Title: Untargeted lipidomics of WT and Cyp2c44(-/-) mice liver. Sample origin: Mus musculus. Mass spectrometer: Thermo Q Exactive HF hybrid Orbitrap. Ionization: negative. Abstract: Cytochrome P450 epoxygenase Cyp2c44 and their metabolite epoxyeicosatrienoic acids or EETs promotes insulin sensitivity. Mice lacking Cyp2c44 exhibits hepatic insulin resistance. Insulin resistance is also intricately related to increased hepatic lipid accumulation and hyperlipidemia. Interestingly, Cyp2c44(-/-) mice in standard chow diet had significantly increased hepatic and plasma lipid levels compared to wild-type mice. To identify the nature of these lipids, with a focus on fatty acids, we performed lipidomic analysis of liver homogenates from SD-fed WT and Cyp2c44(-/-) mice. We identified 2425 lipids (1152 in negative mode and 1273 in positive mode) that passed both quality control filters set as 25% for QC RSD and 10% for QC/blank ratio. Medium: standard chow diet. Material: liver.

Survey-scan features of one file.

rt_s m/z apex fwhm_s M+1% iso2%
432 767.605 2.0e5 8 - -
432 735.579 1.9e5 7 - -
432 239.093 1.8e5 28 - -
432 245.067 1.8e5 18 - -
432 668.555 1.7e5 20 - -
432 455.376 1.7e5 7 - -
432 203.057 1.7e5 11 - -
432 453.360 1.6e5 4 - -
432 563.468 1.6e5 14 - -
432 431.230 1.6e5 7 - -
432 635.489 1.6e5 6 - -
432 582.483 1.6e5 10 - -
432 297.135 1.6e5 14 - -
432 654.540 1.5e5 10 - -
432 779.605 1.5e5 14 - -
432 411.313 1.5e5 11 - -
432 710.566 1.4e5 14 - -
432 231.124 1.4e5 27 - -
433 451.326 9.8e5 6 30 -
433 812.509 9.7e5 25 49 -
433 851.487 9.5e5 3 - -
433 934.539 7.6e5 7 43 -
433 606.441 6.7e5 6 - -
433 873.514 5.8e5 12 52 -
433 822.531 5.2e5 8 - -
433 623.526 5.2e5 13 - -
433 621.510 4.3e5 25 41 -
433 397.297 4.3e5 6 - -
433 877.510 4.3e5 7 - -
433 780.520 3.8e5 3 - -
433 802.524 3.7e5 7 - -
433 663.521 2.8e5 7 - -
433 809.482 2.8e5 4 - -
433 399.349 2.3e5 4 - -
433 519.442 2.1e5 8 - -
433 711.578 2.0e5 7 - -
433 765.589 1.8e5 16 - -
433 682.534 1.8e5 11 - -
433 425.328 1.7e5 10 - -
433 215.057 1.7e5 14 - -
434 789.473 9.9e5 4 48 -
434 419.294 5.6e5 6 - -
434 931.519 5.5e5 6 - -
434 693.495 4.0e5 16 45 -
434 915.523 3.8e5 6 - -
434 780.482 2.1e5 9 - -
434 473.283 2.1e5 18 - -
434 782.498 2.0e5 10 - -
434 709.491 2.0e5 9 - -
434 834.490 1.9e5 4 - -
434 621.437 1.5e5 7 - -
434 202.952 1.4e5 19 - -
435 804.515 3.9e5 5 - -
435 899.531 3.3e5 15 48 -
435 657.416 2.3e5 7 - -
435 557.435 2.2e5 8 - -
435 639.406 2.1e5 9 - -
435 469.391 1.7e5 10 - -
436 539.360 1.0e6 5 - -
436 369.338 5.3e5 10 - -
436 587.446 3.5e5 8 - -
436 802.501 3.1e5 6 - -
436 902.579 3.0e5 16 49 -
436 215.129 1.4e5 24 - -
437 788.510 1.4e6 3 - -
437 574.415 6.1e5 9 37 -
437 472.347 5.1e5 5 - -
437 614.465 2.1e5 5 - -
438 917.541 1.5e6 11 51 21
438 945.489 2.1e5 7 - -
438 872.568 2.0e5 5 - -
440 922.604 1.5e6 5 54 18
440 864.542 1.2e6 6 53 -
440 214.969 5.7e5 44 - -
440 581.515 3.1e5 19 40 -
440 333.281 3.0e5 4 - -
440 908.568 2.6e5 8 54 -
440 906.609 2.5e5 7 43 -
440 681.495 1.6e5 9 - -
440 697.418 1.5e5 7 - -
441 948.619 1.1e6 5 59 -
441 846.551 5.3e5 5 - -
441 608.431 4.9e5 5 - -
441 451.416 4.7e5 9 30 -
441 610.410 4.0e5 9 - -
441 464.351 3.2e5 5 - -
441 740.488 2.0e5 10 - -
441 932.625 1.7e5 7 - -
441 942.572 1.6e5 12 - -
441 510.425 1.4e5 13 - -
441 926.578 1.1e5 6 - -
442 582.414 1.4e6 5 36 -
442 369.174 7.3e5 8 - -
442 579.361 5.9e5 6 46 39
442 890.556 4.9e5 7 54 -
442 605.376 4.4e5 5 - -
442 861.516 3.7e5 9 - -
442 606.380 3.6e5 6 - -
442 853.505 3.5e5 3 - -
442 878.578 2.5e5 9 42 -
442 561.379 1.9e5 5 - -
442 586.415 1.3e5 9 - -
442 453.432 1.2e5 11 - -
443 795.502 1.0e6 8 - -
443 1409.895 8.7e5 4 98 -
443 481.427 8.3e5 7 30 -
443 533.458 7.1e5 5 39 -
443 518.362 5.5e5 4 - -
443 269.249 4.7e5 6 - -
443 691.480 1.4e5 10 - -
443 211.098 1.1e5 17 - -
443 681.458 1.0e5 9 - -
444 216.377 1.2e6 4 17 -
444 933.490 1.1e6 6 50 16
444 521.458 1.1e6 9 39 -
444 965.429 8.7e5 4 70 -
444 216.383 7.6e5 4 - -
444 216.627 6.2e5 4 - -
444 627.405 5.0e5 4 - -
444 601.389 4.7e5 4 - -
444 216.634 4.0e5 4 - -
444 564.508 1.7e5 19 - -
444 634.441 1.1e5 4 - -
444 232.932 1.1e5 8 - -
445 776.488 1.4e6 6 44 -
445 618.441 6.3e5 6 - -
445 295.265 4.0e5 6 - -
445 873.513 3.8e5 6 - -
445 554.362 2.1e5 6 - -
445 528.427 2.1e5 5 - -
445 395.190 2.0e5 4 - -
446 840.541 1.1e6 5 48 -
446 802.502 8.3e5 6 43 -
446 539.469 8.0e5 8 35 -
446 602.446 6.8e5 7 - -
446 746.499 6.1e5 8 44 -
446 884.566 5.4e5 14 46 -
446 443.248 5.3e5 5 - -
446 465.341 4.7e5 7 35 -
446 750.535 4.6e5 6 - -
446 341.270 1.3e5 6 - -
448 852.484 1.3e6 4 58 -
448 641.421 7.3e5 6 39 -
448 520.378 6.3e5 6 - -
448 790.526 1.5e5 8 - -
449 925.520 4.9e5 12 49 -
449 493.335 4.1e5 5 - -
449 463.417 4.0e5 6 33 -
449 848.508 2.7e5 6 - -
449 586.469 1.7e5 5 - -
449 669.451 1.4e5 18 - -
449 739.476 1.1e5 5 - -
450 892.572 1.1e6 8 56 -
450 936.619 5.5e5 6 56 -
450 355.286 4.0e5 5 - -
450 547.474 2.7e5 7 - -
450 764.486 1.4e5 8 - -
450 200.120 1.1e5 22 - -
451 882.551 1.3e6 9 51 -
451 830.520 6.4e5 7 54 -
451 772.514 4.5e5 14 46 -
451 774.530 4.4e5 9 43 -
451 786.509 3.5e5 5 56 -
451 501.410 3.5e5 5 - -
451 327.291 2.4e5 5 - -
451 854.558 1.6e5 13 - -
451 904.596 1.5e5 13 - -
452 858.552 1.5e6 7 44 -
452 899.531 1.3e6 6 49 -
452 553.485 7.5e5 15 44 -
452 467.448 6.5e5 7 34 -
452 752.488 4.6e5 6 - -
452 962.635 4.5e5 6 55 -
452 821.570 2.3e5 12 - -
452 729.443 1.2e5 5 - -
452 909.571 1.2e5 6 - -
453 629.421 4.9e5 3 - -
453 926.576 2.1e5 5 - -
453 685.490 2.1e5 7 - -
453 857.538 1.3e5 8 - -
453 381.302 1.3e5 4 - -
454 730.503 5.8e5 6 44 -
454 603.405 3.6e5 6 - -
454 887.585 2.9e5 14 - -
454 711.506 2.1e5 7 - -
454 685.445 1.9e5 6 - -
454 891.558 1.7e5 7 - -
455 546.420 1.4e6 5 31 -
455 650.440 1.2e6 5 - -
455 490.358 9.9e5 5 - -
455 215.010 7.3e5 99 - -
455 756.518 7.0e5 11 49 -
455 885.491 6.6e5 5 47 -
455 204.377 4.4e5 6 - -
455 619.531 3.9e5 12 - -
455 848.566 3.3e5 5 54 -
455 766.504 3.0e5 13 - -
455 914.542 2.9e5 6 - -
455 606.384 2.9e5 5 - -
455 204.383 2.6e5 6 - -
